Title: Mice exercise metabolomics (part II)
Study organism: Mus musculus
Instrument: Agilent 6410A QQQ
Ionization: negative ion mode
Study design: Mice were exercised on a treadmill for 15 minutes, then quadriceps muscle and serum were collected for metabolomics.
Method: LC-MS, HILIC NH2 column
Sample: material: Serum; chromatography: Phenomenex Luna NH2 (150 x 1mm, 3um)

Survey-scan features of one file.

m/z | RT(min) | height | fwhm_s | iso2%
345.091 | 31.59 | 8.8e2 | 5 | -
316.068 | 31.60 | 6.5e2 | 23 | -
195.035 | 31.62 | 7.6e2 | 9 | -
121.032 | 31.62 | 7.4e2 | 13 | -
272.887 | 31.65 | 1.6e3 | 31 | -
209.070 | 31.65 | 9.9e2 | 11 | -
180.996 | 31.65 | 8.9e2 | 18 | -
174.960 | 31.67 | 1.0e3 | 43 | -
271.087 | 31.67 | 7.7e2 | 28 | -
336.903 | 31.69 | 2.1e3 | 23 | -
330.927 | 31.69 | 1.8e3 | 14 | -
277.053 | 31.72 | 6.6e2 | 20 | -
134.896 | 31.74 | 1.7e3 | 7 | -
199.811 | 31.75 | 8.7e2 | 8 | -
335.906 | 31.75 | 7.7e2 | 22 | -
195.039 | 31.75 | 7.6e2 | 20 | -
337.902 | 31.75 | 7.1e2 | 112 | -
314.907 | 31.77 | 1.1e3 | 27 | -
199.173 | 31.77 | 1.0e3 | 65 | -
199.807 | 31.77 | 1.0e3 | 23 | -
263.061 | 31.79 | 1.1e3 | 14 | -
310.905 | 31.79 | 9.3e2 | 48 | -
160.848 | 31.79 | 7.6e2 | 8 | -
241.222 | 31.79 | 6.7e2 | 7 | -
364.891 | 31.82 | 1.1e3 | 74 | -
129.098 | 31.82 | 1.0e3 | 12 | -
396.867 | 31.82 | 6.8e2 | 33 | -
235.185 | 31.84 | 1.1e3 | 16 | -
177.042 | 31.84 | 9.4e2 | 8 | -
292.897 | 31.84 | 7.8e2 | 16 | -
136.937 | 31.85 | 1.2e3 | 14 | -
276.938 | 31.85 | 7.5e2 | 29 | -
230.991 | 31.87 | 1.1e3 | 54 | -
196.905 | 31.87 | 7.9e2 | 16 | -
135.976 | 31.87 | 7.3e2 | 8 | -
313.912 | 31.87 | 7.0e2 | 29 | -
380.980 | 31.89 | 7.1e2 | 9 | -
250.981 | 31.90 | 6.5e2 | 21 | -
174.956 | 31.92 | 1.1e3 | 13 | -
241.218 | 31.92 | 1.1e3 | 6 | -
